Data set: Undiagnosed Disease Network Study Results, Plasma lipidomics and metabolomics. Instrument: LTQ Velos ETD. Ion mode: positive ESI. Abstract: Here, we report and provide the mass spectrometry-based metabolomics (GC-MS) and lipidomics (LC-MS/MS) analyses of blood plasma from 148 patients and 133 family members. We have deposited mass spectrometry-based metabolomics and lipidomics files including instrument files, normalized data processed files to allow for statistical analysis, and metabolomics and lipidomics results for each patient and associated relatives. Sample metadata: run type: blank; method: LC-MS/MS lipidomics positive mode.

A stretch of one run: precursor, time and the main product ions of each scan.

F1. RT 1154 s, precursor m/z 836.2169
strong (>30%): 223.063 281.051 355.069 356.070 357.067
medium (5-30%): 207.032 224.064 225.044 266.998 267.999 282.051 283.048 285.009 286.009 287.006 299.061 301.060 341.017 342.017 343.016 359.029 431.088

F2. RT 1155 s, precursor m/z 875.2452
strong (>30%): 601.480 790.093 812.434 856.751 857.583 858.389
medium (5-30%): 506.523 577.473 589.464 609.044 734.373 759.346 793.059 794.542 815.728 821.231 823.666 830.007 833.167 836.141 837.464 840.286

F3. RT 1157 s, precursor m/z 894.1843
strong (>30%): 771.090 786.878 876.841
medium (5-30%): 845.019 859.153 861.107 875.449
weak (<5%): 549.100 683.077 756.979 770.105 787.751 788.741 858.546 877.767 879.106

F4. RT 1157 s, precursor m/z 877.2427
strong (>30%): 369.002 577.549 682.836 757.679 760.954 770.950 792.312 795.342 803.301 813.742 819.482 840.424
medium (5-30%): 579.589 734.458 787.275 814.586 817.321 841.431 847.238 859.301 860.056 860.902

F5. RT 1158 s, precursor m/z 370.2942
strong (>30%): 123.044 154.083 199.128
medium (5-30%): 95.130 98.097 190.213 217.162 243.212 339.298 352.313
weak (<5%): 121.056 146.990 162.189 179.167 244.294 288.303 310.198 311.319 312.379 313.209 328.389 334.123

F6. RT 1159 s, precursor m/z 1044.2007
strong (>30%): 993.074 1008.483 1009.186
medium (5-30%): 905.094 920.958 937.063 958.271 959.694 979.125 984.487 986.145 1007.677 1025.692 1026.918
weak (<5%): 608.912 709.534 891.228 953.957 1006.146 1010.020 1010.977 1022.218

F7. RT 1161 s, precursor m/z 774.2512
strong (>30%): 341.018 355.070
medium (5-30%): 149.045 223.064 225.043 266.999 281.051 285.010 299.062 359.028 371.102 429.088
weak (<5%): 147.066 207.032 221.085 268.980 415.037

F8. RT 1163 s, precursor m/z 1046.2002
strong (>30%): 1010.930
medium (5-30%): 399.168 669.001 818.932 833.044 906.984 923.070 927.986 938.866 960.781 969.874 984.541 985.595 989.045 993.985 995.105 1008.359 1009.742 1027.887 1028.883
weak (<5%): 435.166 988.347

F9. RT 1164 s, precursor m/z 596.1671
strong (>30%): 221.084 355.069
medium (5-30%): 147.065 149.045 239.095 266.999 281.051 285.009 299.061 400.984 415.036
weak (<5%): 207.032 225.042 326.965 339.037 341.053 344.975 418.994 489.054

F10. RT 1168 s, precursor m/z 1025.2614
strong (>30%): 534.908 940.640 965.477 989.667 1006.512
medium (5-30%): 507.529 657.211 713.473 741.476 753.254 803.988 863.971 905.338 909.617 923.299 923.914 935.078 967.563 981.329 982.119 987.201 988.465

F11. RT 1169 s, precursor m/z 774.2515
strong (>30%): 281.051 341.017 355.069
medium (5-30%): 149.045 223.063 225.042 266.998 285.009 299.061 359.028 371.101 429.088
weak (<5%): 147.065 207.032 221.084 297.082 326.967 415.035

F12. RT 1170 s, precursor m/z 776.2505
strong (>30%): 281.050 341.017 355.069 356.070 357.067
medium (5-30%): 149.045 223.063 266.998 268.995 282.052 283.047 285.009 286.009 287.006 299.061 301.059 342.017 343.014 359.027 360.028 361.026 431.084
